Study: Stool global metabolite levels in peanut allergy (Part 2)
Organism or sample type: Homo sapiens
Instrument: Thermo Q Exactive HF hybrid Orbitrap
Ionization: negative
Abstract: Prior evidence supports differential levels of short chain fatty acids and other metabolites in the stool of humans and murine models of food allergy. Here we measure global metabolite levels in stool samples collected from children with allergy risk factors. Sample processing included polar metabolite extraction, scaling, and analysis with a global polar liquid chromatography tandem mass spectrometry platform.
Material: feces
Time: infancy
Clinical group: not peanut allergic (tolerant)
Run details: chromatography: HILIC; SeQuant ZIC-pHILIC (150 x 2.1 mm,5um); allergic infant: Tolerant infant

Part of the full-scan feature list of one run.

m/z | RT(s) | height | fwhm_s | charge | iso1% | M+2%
144.027 | 727 | 4.0e4 | 9 | - | - | -
188.986 | 727 | 3.9e4 | 12 | - | - | -
108.042 | 729 | 7.8e4 | 15 | - | - | -
117.055 | 729 | 5.2e4 | 21 | - | - | -
259.141 | 729 | 4.7e4 | 16 | - | - | -
231.051 | 729 | 4.3e4 | 22 | - | - | -
446.152 | 729 | 4.1e4 | 10 | - | - | -
173.009 | 729 | 3.8e4 | 14 | - | - | -
248.023 | 731 | 1.3e5 | 22 | - | - | -
110.984 | 731 | 1.2e5 | 12 | - | - | -
307.126 | 731 | 3.9e4 | 14 | - | - | -
231.062 | 732 | 2.5e5 | 16 | 1 | 7 | -
211.024 | 732 | 1.1e5 | 13 | - | - | -
182.012 | 732 | 6.4e4 | 14 | - | - | -
129.055 | 732 | 6.1e4 | 32 | - | - | -
291.167 | 732 | 5.4e4 | 9 | - | - | -
210.008 | 732 | 5.2e4 | 16 | - | - | -
128.035 | 732 | 5.0e4 | 9 | - | - | -
283.105 | 732 | 4.4e4 | 16 | - | - | -
117.055 | 734 | 5.7e4 | 10 | - | - | -
304.067 | 734 | 5.5e4 | 19 | - | - | -
162.077 | 734 | 4.5e4 | 11 | - | - | -
237.084 | 735 | 9.8e4 | 13 | - | - | -
216.051 | 736 | 1.4e5 | 27 | - | - | -
157.061 | 736 | 5.1e4 | 11 | - | - | -
253.056 | 738 | 1.5e5 | 19 | - | - | -
175.085 | 738 | 1.3e5 | 13 | - | - | -
165.055 | 738 | 1.2e5 | 21 | - | - | -
114.055 | 738 | 5.7e4 | 24 | - | - | -
343.124 | 738 | 4.7e4 | 16 | - | - | -
578.221 | 738 | 4.6e4 | 10 | - | - | -
113.023 | 738 | 4.5e4 | 18 | - | - | -
118.050 | 738 | 4.3e4 | 24 | - | - | -
273.157 | 738 | 4.3e4 | 24 | - | - | -
176.056 | 738 | 4.2e4 | 12 | - | - | -
195.041 | 739 | 1.4e5 | 12 | - | - | -
371.166 | 739 | 1.2e5 | 11 | - | - | -
258.070 | 739 | 9.3e4 | 11 | - | - | -
244.094 | 739 | 7.4e4 | 17 | - | - | -
138.019 | 739 | 5.6e4 | 26 | - | - | -
517.141 | 739 | 5.2e4 | 22 | - | - | -
128.047 | 739 | 5.0e4 | 10 | - | - | -
322.125 | 739 | 4.9e4 | 7 | - | - | -
93.000 | 739 | 3.9e4 | 34 | - | - | -
264.072 | 740 | 3.1e5 | 14 | 1 | 9 | -
117.041 | 740 | 3.1e5 | 8 | - | - | -
174.129 | 740 | 2.2e5 | 13 | - | - | -
116.995 | 740 | 2.2e5 | 11 | - | - | -
101.023 | 740 | 2.0e5 | 25 | - | - | -
131.108 | 740 | 5.3e4 | 13 | - | - | -
230.046 | 740 | 4.6e4 | 12 | - | - | -
112.040 | 740 | 4.5e4 | 8 | - | - | -
123.901 | 740 | 3.9e4 | 18 | - | - | -
516.205 | 742 | 3.0e5 | 18 | 1 | 26 | -
174.046 | 742 | 1.9e5 | 10 | - | - | -
103.039 | 742 | 1.0e5 | 18 | - | - | -
246.146 | 742 | 9.0e4 | 12 | - | - | -
110.984 | 742 | 5.4e4 | 15 | - | - | -
165.040 | 742 | 4.9e4 | 22 | - | - | -
164.071 | 742 | 4.5e4 | 7 | - | - | -
112.040 | 742 | 4.4e4 | 20 | - | - | -
147.453 | 742 | 4.0e4 | 11 | - | - | -
96.976 | 742 | 4.0e4 | 7 | - | - | -
146.607 | 742 | 3.9e4 | 11 | - | - | -
99.008 | 743 | 1.6e5 | 12 | - | - | -
313.093 | 745 | 1.5e5 | 13 | 1 | 17 | -
121.029 | 745 | 1.3e5 | 48 | - | - | -
166.054 | 745 | 1.1e5 | 28 | - | - | -
135.044 | 745 | 5.9e4 | 16 | - | - | -
459.136 | 745 | 5.9e4 | 15 | - | - | -
233.155 | 745 | 4.2e4 | 17 | - | - | -
85.029 | 745 | 4.1e4 | 24 | - | - | -
489.146 | 746 | 3.8e5 | 14 | 1 | 17 | 7
147.061 | 746 | 3.7e5 | 12 | 1 | 4 | -
146.996 | 746 | 2.3e5 | 12 | 1 | 5 | -
143.107 | 746 | 1.9e5 | 74 | - | - | -
244.141 | 746 | 9.0e4 | 14 | - | - | -
111.019 | 746 | 6.3e4 | 11 | - | - | -
174.051 | 746 | 4.5e4 | 7 | - | - | -
262.057 | 746 | 4.5e4 | 16 | - | - | -
117.041 | 747 | 3.3e5 | 10 | - | - | -
147.062 | 747 | 3.1e5 | 15 | - | - | -
221.066 | 747 | 2.7e5 | 23 | 1 | 10 | -
116.996 | 747 | 1.9e5 | 6 | - | - | -
223.028 | 747 | 1.1e5 | 14 | - | - | -
306.083 | 747 | 8.0e4 | 19 | - | - | -
519.157 | 747 | 7.3e4 | 30 | 1 | 15 | -
172.025 | 747 | 6.9e4 | 20 | - | - | -
165.019 | 747 | 6.7e4 | 20 | - | - | -
128.035 | 747 | 5.2e4 | 23 | - | - | -
85.028 | 747 | 5.2e4 | 25 | - | - | -
174.052 | 747 | 4.6e4 | 12 | - | - | -
164.071 | 747 | 4.5e4 | 18 | - | - | -
96.976 | 747 | 3.9e4 | 15 | - | - | -
295.067 | 749 | 2.7e5 | 15 | 1 | 11 | -
260.125 | 749 | 2.0e5 | 12 | 1 | 17 | -
233.078 | 749 | 1.4e5 | 38 | - | - | -
232.046 | 749 | 7.6e4 | 15 | - | - | -
191.056 | 749 | 7.2e4 | 15 | - | - | -
91.039 | 749 | 5.9e4 | 43 | - | - | -
